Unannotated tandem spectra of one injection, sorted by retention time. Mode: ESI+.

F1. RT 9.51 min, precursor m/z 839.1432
# peak_mz	intensity
115.075	11
115.112	17
117.089	24
157.116	11
166.131	11
173.152	47
189.143	11
227.199	12
231.189	25
233.174	11
255.244	15
279.234	11
290.237	12
309.278	16
427.790	13
438.289	11
698.492	42
698.992	27
699.488	32
699.527	17
699.979	14
713.453	11
728.502	11
760.446	11
834.612	15
836.580	15
837.310	13
839.138	100

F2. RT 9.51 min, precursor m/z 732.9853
# peak_mz	intensity
118.093	8
173.151	8
231.191	9
270.238	10
272.928	8
280.182	11
367.936	9
417.999	9
530.903	8
612.505	8
624.143	8
680.120	8
687.987	8
697.473	10
698.488	100
698.622	10
698.983	92
699.492	32
700.002	8
700.986	13
702.013	8
714.505	8
728.615	8
729.551	8
729.977	10
730.530	11
731.209	10
732.976	32

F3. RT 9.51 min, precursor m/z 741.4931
# peak_mz	intensity
117.092	17
173.152	17
174.158	10
175.133	15
197.117	12
212.058	10
297.281	23
301.218	9
308.288	9
337.099	11
366.290	11
369.801	9
582.594	10
583.391	11
691.475	9
698.482	100
698.990	67
699.488	27
699.988	22
706.471	16
716.451	13
736.549	12
738.355	10
738.557	18
739.219	9
739.562	26
739.606	17
739.895	20

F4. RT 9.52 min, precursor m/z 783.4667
# peak_mz	intensity
173.152	12
252.201	7
280.088	6
341.251	8
386.789	6
404.956	6
447.288	6
596.050	6
609.400	7
616.132	6
616.497	6
697.207	6
697.509	9
698.378	7
698.485	100
698.646	8
698.988	91
699.490	63
699.996	18
706.462	10
754.045	6
779.591	16
780.232	8
780.543	13
780.578	16
781.091	7
781.513	8
781.578	14

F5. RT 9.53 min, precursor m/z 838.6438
# peak_mz	intensity
108.084	5
115.077	4
117.089	8
118.099	6
137.106	5
159.136	6
173.155	20
175.132	9
185.129	4
227.203	4
231.194	11
233.173	6
291.216	4
309.275	6
347.275	9
404.849	5
501.344	4
563.382	6
698.485	14
698.985	14
699.474	7
796.540	5
829.554	5
834.279	4
835.557	5
836.553	5
836.956	10
838.636	100

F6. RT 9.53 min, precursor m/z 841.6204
# peak_mz	intensity
99.078	9
115.110	9
117.091	20
166.129	11
173.154	23
174.160	12
175.128	9
228.815	7
231.194	12
233.176	8
369.255	10
386.301	6
405.320	7
505.332	10
697.149	6
698.484	13
698.986	13
699.491	7
752.430	6
774.978	6
830.620	9
831.175	8
838.636	88
838.950	9
839.137	100
839.426	7
839.640	51
841.616	53

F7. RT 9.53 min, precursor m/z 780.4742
# peak_mz	intensity
115.109	5
129.091	3
175.129	3
237.105	4
289.246	3
399.963	3
415.803	3
448.312	3
546.169	3
696.006	13
696.511	17
697.008	10
697.523	7
698.006	3
698.484	100
698.989	64
699.490	24
699.992	8
700.494	8
709.482	3
732.473	3
776.647	6
777.539	6
778.060	6
778.258	4
778.430	4
778.544	4
778.921	5

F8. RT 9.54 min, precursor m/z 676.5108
# peak_mz	intensity
115.110	46
117.090	36
118.093	9
159.136	8
173.153	100
174.158	10
175.131	38
176.137	9
231.194	49
232.193	9
233.174	27
234.175	6
283.259	6
289.235	15
291.215	26
299.237	6
337.104	12
347.278	7
349.256	12
365.134	13
372.261	7
405.320	6
407.295	7
465.341	13
523.383	11
619.458	7
639.469	9
673.474	7

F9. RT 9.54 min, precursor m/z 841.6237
# peak_mz	intensity
115.114	6
116.114	14
117.091	10
160.143	5
173.152	29
174.157	6
175.131	10
231.198	6
234.170	6
281.244	5
284.259	5
289.241	5
349.276	5
369.257	5
407.288	5
446.343	5
679.438	6
698.487	6
698.987	8
699.490	7
741.481	5
838.277	5
838.633	86
839.137	100
839.289	5
839.639	60
839.756	5
841.614	57

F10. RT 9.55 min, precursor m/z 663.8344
# peak_mz	intensity
115.110	22
117.090	36
173.152	75
175.127	26
203.161	16
227.201	25
231.194	21
233.175	46
255.159	18
255.234	19
269.720	24
298.744	26
322.916	17
371.236	19
399.307	17
446.310	17
487.327	23
656.002	37
656.161	42
656.497	56
656.828	25
657.165	23
657.510	17
657.809	34
658.156	33
658.477	21
661.835	100
662.174	94

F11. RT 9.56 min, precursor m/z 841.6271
# peak_mz	intensity
115.074	3
115.110	6
117.090	6
173.152	16
175.131	3
231.194	8
233.172	6
234.179	3
255.148	3
289.233	5
311.223	2
407.298	2
445.321	2
596.467	2
698.482	3
698.996	2
699.483	2
699.534	2
830.607	3
831.130	2
837.628	2
838.634	59
838.777	3
838.885	4
839.138	100
839.298	4
839.640	55
839.925	4

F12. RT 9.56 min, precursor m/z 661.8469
# peak_mz	intensity
115.110	18
117.092	21
173.153	18
174.157	19
176.139	15
231.195	33
269.721	27
270.221	22
281.249	15
311.283	18
312.296	15
327.752	20
361.946	15
427.297	16
485.363	18
487.327	18
655.991	38
656.157	56
656.497	52
656.840	21
657.164	33
657.488	21
657.811	22
658.137	33
658.480	46
658.971	17
659.473	22
661.837	100

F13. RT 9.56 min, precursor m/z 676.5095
# peak_mz	intensity
115.074	16
115.111	43
117.090	43
159.141	12
173.153	100
174.155	36
175.132	29
231.195	43
233.172	42
261.203	25
269.722	12
289.234	19
291.216	19
292.213	14
327.747	18
337.103	16
347.279	12
349.253	17
365.134	34
407.301	13
465.342	26
561.409	12
581.429	20
657.477	14
663.450	13
674.479	21
674.966	15
676.500	17

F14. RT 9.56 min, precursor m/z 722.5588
# peak_mz	intensity
115.109	26
117.091	65
173.152	80
174.153	16
175.134	41
189.157	17
330.734	19
340.942	17
350.714	19
384.938	17
443.303	20
506.328	19
619.408	18
685.025	24
698.982	17
705.498	26
714.204	30
714.531	30
714.871	17
715.040	17
715.520	17
719.581	23
719.878	49
720.206	100
720.346	17
720.542	27
720.682	23
720.888	52

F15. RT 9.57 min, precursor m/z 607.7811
# peak_mz	intensity
115.110	11
117.089	7
157.121	8
173.152	14
231.194	9
233.173	9
243.178	10
272.197	15
273.190	6
291.213	9
299.238	6
475.835	6
598.786	9
599.123	9
599.770	26
600.105	30
600.439	18
600.774	13
601.424	15
601.759	9
602.089	14
604.466	14
605.125	6
605.448	56
605.782	100
606.114	45

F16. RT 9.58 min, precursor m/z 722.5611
# peak_mz	intensity
115.113	11
117.091	20
173.150	26
231.195	8
233.176	13
255.229	5
289.239	11
337.104	6
385.804	6
429.284	6
445.311	6
667.810	6
669.291	6
685.518	10
698.502	7
706.492	6
714.541	8
716.010	6
719.544	6
719.680	7
719.733	6
719.879	12
720.023	6
720.217	22
720.546	13
720.697	7
720.882	13
722.552	100

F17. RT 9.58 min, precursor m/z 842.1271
# peak_mz	intensity
115.074	3
115.111	15
117.090	11
173.153	18
174.154	5
175.131	5
216.180	2
231.192	6
233.173	3
269.713	3
272.191	3
289.234	3
347.281	2
369.262	6
447.289	3
505.334	3
621.411	2
830.127	3
830.618	5
838.635	100
838.945	5
839.137	90
839.278	3
839.636	55
839.948	3
840.142	29
840.263	4
842.115	44

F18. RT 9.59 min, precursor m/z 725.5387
# peak_mz	intensity
102.065	5
115.112	10
117.090	9
118.092	6
173.152	10
175.135	6
231.203	5
337.100	10
356.787	6
365.134	6
447.289	6
621.415	8
665.408	5
685.533	6
697.490	5
698.486	6
714.036	7
714.539	9
721.866	11
722.057	7
722.320	6
722.548	100
723.054	100
723.179	9
723.327	6
723.553	57
723.852	6
725.529	83

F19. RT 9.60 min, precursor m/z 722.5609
# peak_mz	intensity
115.074	4
115.112	5
117.090	6
173.155	5
175.135	3
231.194	4
233.173	6
289.237	2
298.734	3
328.263	2
425.319	2
554.382	2
651.770	2
714.034	5
714.537	5
715.049	3
715.395	2
715.544	2
716.510	3
719.019	3
719.878	3
720.211	2
720.553	6
720.822	2
720.887	3
722.552	100

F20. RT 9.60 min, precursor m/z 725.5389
# peak_mz	intensity
107.971	3
115.110	12
117.089	6
159.136	3
173.150	17
175.129	4
231.192	8
233.179	7
269.720	7
405.313	4
682.669	3
714.036	5
714.544	11
716.431	3
716.509	4
717.520	4
721.940	4
722.195	4
722.334	5
722.549	100
722.688	3
722.863	5
723.054	96
723.177	4
723.554	70
725.530	61

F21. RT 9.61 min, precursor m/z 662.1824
# peak_mz	intensity
115.112	13
117.090	27
157.121	11
173.152	20
175.137	22
233.175	13
283.263	18
289.237	10
291.216	10
298.744	13
330.235	9
356.780	14
423.832	9
501.344	9
655.984	9
656.165	33
656.493	22
657.590	9
657.820	28
658.142	17
658.486	18
660.466	11
662.173	100

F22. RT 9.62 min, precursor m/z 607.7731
# peak_mz	intensity
115.111	15
117.090	12
173.152	18
175.130	7
214.155	7
231.194	9
233.177	6
272.197	12
301.216	11
330.238	9
343.905	7
371.239	9
400.297	7
505.333	7
598.788	7
599.771	21
600.105	36
600.439	24
600.771	10
601.424	13
601.781	8
604.131	11
604.465	10
604.796	7
605.446	50
605.781	100
606.112	38
607.765	49

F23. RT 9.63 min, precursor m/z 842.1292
# peak_mz	intensity
115.111	12
117.091	11
173.153	18
174.154	3
175.131	5
231.195	10
233.173	3
830.625	4
838.636	79
839.137	100
839.638	64
840.139	30
842.117	46

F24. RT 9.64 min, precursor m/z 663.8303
# peak_mz	intensity
115.110	17
117.090	26
173.152	38
175.132	15
214.162	9
231.191	16
232.199	11
233.177	22
270.221	14
283.264	10
328.261	12
543.394	9
551.330	11
656.000	13
656.161	23
656.498	36
656.833	22
657.169	13
657.499	12
657.814	45
658.154	16
658.478	12
658.811	13
660.567	10
661.463	13
661.834	79
662.175	64
663.824	100

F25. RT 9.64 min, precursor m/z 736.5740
# peak_mz	intensity
117.092	13
173.125	7
173.152	11
227.199	13
228.209	7
231.196	14
233.169	7
255.227	6
291.214	7
464.339	6
627.475	6
680.773	6
697.485	6
699.486	11
725.019	6
725.543	8
729.490	7
732.511	6
732.794	6
733.012	14
733.522	18
733.900	6
734.013	13
734.190	6
734.507	8
734.515	18
734.880	9
736.565	100

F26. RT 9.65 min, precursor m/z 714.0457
# peak_mz	intensity
115.110	7
117.090	8
159.140	6
173.152	67
174.155	6
175.133	7
231.194	27
232.194	8
233.173	13
269.716	18
270.221	5
272.193	8
298.737	13
299.238	9
327.757	11
328.254	5
330.237	7
330.755	5
348.285	5
356.776	6
359.255	8
385.798	9
386.299	6
414.822	6
417.304	6
710.529	7
711.527	7
714.036	100

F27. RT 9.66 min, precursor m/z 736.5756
# peak_mz	intensity
101.096	5
115.111	8
117.089	6
152.113	4
173.155	12
175.133	4
199.168	5
212.188	3
227.198	6
267.083	3
298.736	3
299.241	3
597.498	3
600.232	3
609.027	3
684.508	3
728.058	5
728.561	3
729.074	3
733.014	20
733.520	17
734.018	19
734.255	4
734.517	8
734.717	5
735.018	7
736.565	100

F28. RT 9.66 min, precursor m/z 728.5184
# peak_mz	intensity
115.111	4
173.152	5
214.154	2
231.194	2
243.174	3
724.554	2
725.030	56
725.532	100
726.033	48
726.532	18
728.508	24

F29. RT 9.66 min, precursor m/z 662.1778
# peak_mz	intensity
115.075	27
115.110	14
117.089	41
173.151	46
175.131	10
214.157	15
231.196	20
233.173	14
243.181	9
269.723	15
283.260	20
298.735	15
313.202	10
340.942	10
371.239	10
621.413	9
656.157	46
656.492	27
656.826	17
657.014	13
657.507	9
657.606	10
657.818	13
658.143	25
660.474	10
660.554	20
662.172	100

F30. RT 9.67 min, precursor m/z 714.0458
# peak_mz	intensity
115.112	16
117.090	9
173.153	40
174.156	5
175.133	8
231.195	25
232.199	5
233.175	12
241.200	5
243.173	4
269.716	14
270.225	7
272.198	5
289.236	5
290.247	5
291.219	4
298.740	8
301.217	5
327.760	10
328.265	5
347.277	7
349.260	5
356.781	7
357.283	9
359.254	5
385.802	6
710.517	5
714.037	100

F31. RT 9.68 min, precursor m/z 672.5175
# peak_mz	intensity
115.112	36
117.093	33
159.138	36
173.152	52
175.135	38
177.150	44
231.192	64
233.168	41
241.204	77
255.086	41
269.715	39
272.199	38
273.201	34
295.261	58
295.347	36
298.740	36
299.747	44
305.224	38
321.921	33
323.249	33
504.304	38
542.389	44
668.769	42
669.963	97
670.458	73
670.519	100
670.845	36
670.978	34

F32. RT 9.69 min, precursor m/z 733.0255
# peak_mz	intensity
115.110	12
116.114	7
117.090	6
155.050	4
173.151	20
175.135	4
256.227	3
299.245	3
503.293	4
714.022	4
728.051	8
728.505	12
729.013	36
729.515	25
729.593	5
730.016	10
730.514	10
733.017	100

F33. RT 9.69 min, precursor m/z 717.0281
# peak_mz	intensity
101.094	6
115.111	33
117.091	23
159.142	7
173.153	100
174.156	8
175.132	17
214.158	9
231.195	41
232.198	8
233.175	21
241.201	8
243.176	15
269.718	24
270.219	9
272.198	6
289.236	15
298.739	18
299.240	10
301.219	11
327.759	17
328.766	8
347.277	7
356.781	12
405.319	7
714.039	100
714.541	85
715.041	41

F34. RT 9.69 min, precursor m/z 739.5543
# peak_mz	intensity
115.111	4
117.089	3
173.154	8
175.136	4
231.194	6
232.195	3
233.174	3
714.039	3
714.534	2
735.499	7
735.994	6
736.497	13
736.567	76
737.003	7
737.068	100
737.235	2
737.570	45
739.548	32

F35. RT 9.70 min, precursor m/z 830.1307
# peak_mz	intensity
93.071	10
115.073	9
115.110	18
117.093	10
173.152	53
174.155	12
175.132	22
231.193	38
233.174	21
281.251	10
289.231	28
290.241	13
293.127	11
298.738	25
327.756	16
328.262	14
347.277	14
396.262	10
397.783	10
446.310	10
453.352	19
472.859	16
716.010	10
727.510	15
747.541	14
826.379	12
826.598	12
830.122	100

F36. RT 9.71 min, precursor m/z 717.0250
# peak_mz	intensity
115.111	22
117.090	15
173.153	66
174.155	6
175.132	14
231.194	36
232.198	8
233.173	18
241.197	10
243.176	11
269.718	16
270.220	9
270.720	9
272.196	10
289.234	13
291.216	7
298.739	22
299.241	14
327.759	25
328.262	12
347.278	6
356.780	7
359.259	6
405.318	7
714.037	100
714.539	65
715.039	38
717.019	27

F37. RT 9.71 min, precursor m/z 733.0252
# peak_mz	intensity
115.110	9
117.089	9
118.091	3
173.151	13
174.149	3
176.141	4
233.171	3
289.239	3
724.500	4
724.995	4
728.062	3
728.508	6
728.568	4
729.010	29
729.510	32
730.012	7
730.515	4
731.203	6
733.016	100

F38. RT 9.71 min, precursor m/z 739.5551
# peak_mz	intensity
115.111	6
117.091	2
173.151	8
231.195	4
714.037	3
714.532	4
728.051	4
729.051	2
735.494	7
735.989	10
736.497	8
736.567	100
736.998	5
737.067	75
737.492	4
737.569	41
739.546	33

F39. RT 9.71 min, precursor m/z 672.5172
# peak_mz	intensity
97.062	38
108.083	78
115.109	53
117.091	68
173.155	38
231.195	40
232.202	38
233.174	60
273.168	42
283.265	40
298.739	38
311.288	72
327.758	47
328.907	43
330.235	40
341.273	38
356.784	63
379.303	42
388.272	45
404.105	42
427.311	40
432.450	47
447.029	40
512.399	47
539.910	40
669.480	58
669.969	70
670.504	100

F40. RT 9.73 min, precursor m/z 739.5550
# peak_mz	intensity
115.111	6
117.091	5
173.153	5
231.195	3
233.174	3
728.062	3
728.558	3
735.495	4
735.992	7
736.499	8
736.569	88
737.000	5
737.070	100
737.498	2
737.570	45
739.550	33

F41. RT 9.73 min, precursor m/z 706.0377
# peak_mz	intensity
115.110	50
117.092	51
173.119	15
173.153	100
175.132	39
231.194	61
233.174	29
234.182	16
289.236	29
291.214	30
331.248	18
347.280	23
349.258	18
365.134	90
366.137	29
465.340	20
561.412	21
582.430	18
648.475	19
697.183	21
700.576	16
702.178	30
702.521	21
702.859	24
703.182	18
703.506	24
704.493	26
706.030	33

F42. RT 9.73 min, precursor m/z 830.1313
# peak_mz	intensity
115.111	29
117.089	16
159.143	14
173.155	53
174.157	16
186.142	10
231.195	34
233.174	14
269.717	33
272.193	10
289.238	18
291.213	12
299.235	20
307.751	11
327.756	18
328.258	23
356.782	24
359.756	14
389.245	11
394.803	19
407.297	12
443.848	16
444.351	21
618.469	11
727.502	39
826.774	13
827.113	13
830.121	100

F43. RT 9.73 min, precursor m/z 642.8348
# peak_mz	intensity
99.078	52
117.091	40
130.125	28
173.153	52
175.130	69
231.196	39
232.211	30
233.175	44
234.180	43
266.846	28
270.716	29
291.216	36
299.245	29
327.762	77
413.248	29
492.873	30
582.398	29
607.923	29
636.809	100
637.149	82
637.485	48
638.457	76
638.804	43
639.130	47
639.445	44
639.482	34
639.962	34
640.447	46

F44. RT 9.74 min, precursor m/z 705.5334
# peak_mz	intensity
115.113	21
117.090	17
173.153	100
173.188	6
174.156	15
175.133	28
176.134	14
231.195	46
232.199	8
233.176	13
261.203	9
289.234	14
291.216	12
292.220	14
347.284	8
360.284	7
365.138	50
407.299	9
465.339	12
640.486	9
696.848	9
702.187	12
702.513	34
703.185	18
703.500	8
703.565	8
703.838	15
703.993	9

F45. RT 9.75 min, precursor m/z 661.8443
# peak_mz	intensity
112.085	19
115.114	55
117.090	54
173.151	27
175.131	36
231.187	20
233.172	45
247.172	19
291.214	25
328.264	18
330.244	22
342.262	20
445.326	18
655.822	19
656.159	32
656.499	42
657.170	22
658.006	21
658.151	38
658.479	55
659.146	18
659.600	18
659.910	18
661.836	100

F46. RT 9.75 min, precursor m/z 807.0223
# peak_mz	intensity
115.111	7
173.153	11
174.158	6
231.193	5
387.266	7
466.325	6
722.550	23
723.050	23
723.556	11
724.072	6
725.024	52
725.534	40
726.034	15
726.084	8
726.533	12
727.507	81
728.007	100
728.510	43
729.008	13
729.510	6
737.505	8
762.559	6
802.983	6
803.607	9
804.045	7
804.091	7
804.572	16
805.272	6

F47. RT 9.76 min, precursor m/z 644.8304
# peak_mz	intensity
115.111	16
117.089	25
173.151	29
175.131	15
269.717	12
289.237	13
298.737	11
302.244	13
356.776	16
418.658	11
427.303	13
428.292	11
458.329	12
541.894	15
621.442	14
636.812	32
638.798	21
639.132	15
639.453	12
639.799	12
640.144	12
642.488	58
642.621	12
642.825	100
642.954	12
643.157	66

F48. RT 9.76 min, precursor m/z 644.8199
# peak_mz	intensity
117.090	19
173.154	32
174.162	11
175.133	20
185.133	11
231.196	13
269.721	17
298.742	17
309.284	11
369.273	13
636.816	51
637.155	45
637.483	14
637.823	15
638.236	13
638.461	25
638.798	33
639.133	32
639.803	13
640.466	10
642.492	100
642.826	94
643.158	82

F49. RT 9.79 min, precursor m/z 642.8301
# peak_mz	intensity
115.112	14
117.091	21
173.152	12
174.168	7
214.153	7
233.173	11
298.740	13
301.222	7
311.220	8
340.932	10
341.280	7
356.783	10
365.279	7
369.260	12
386.308	7
429.279	8
636.813	18
637.152	16
637.481	29
638.213	7
638.460	19
638.799	13
639.140	12
639.466	11
640.460	10
640.918	11
642.823	100

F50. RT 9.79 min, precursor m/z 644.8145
# peak_mz	intensity
115.111	32
117.089	25
173.155	31
175.131	14
213.183	22
233.173	26
283.268	13
289.236	17
291.210	14
299.245	12
301.722	21
317.236	13
327.755	12
365.796	15
385.799	15
636.815	36
637.144	30
637.482	23
637.823	33
638.466	34
638.809	33
639.138	33
639.466	19
640.123	18
642.494	56
642.823	100
643.156	82
644.810	66

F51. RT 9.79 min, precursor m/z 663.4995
# peak_mz	intensity
115.073	24
115.111	38
117.090	43
173.150	28
175.134	30
231.192	19
232.199	19
233.172	23
243.178	28
269.717	27
389.247	18
445.309	26
475.346	25
577.060	18
621.421	22
656.165	28
656.497	57
656.830	26
657.478	18
657.817	43
658.152	46
658.253	18
658.478	19
658.825	18
661.839	100

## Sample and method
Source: Homo sapiens
Acquired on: maXis
Material: skin swab
Project: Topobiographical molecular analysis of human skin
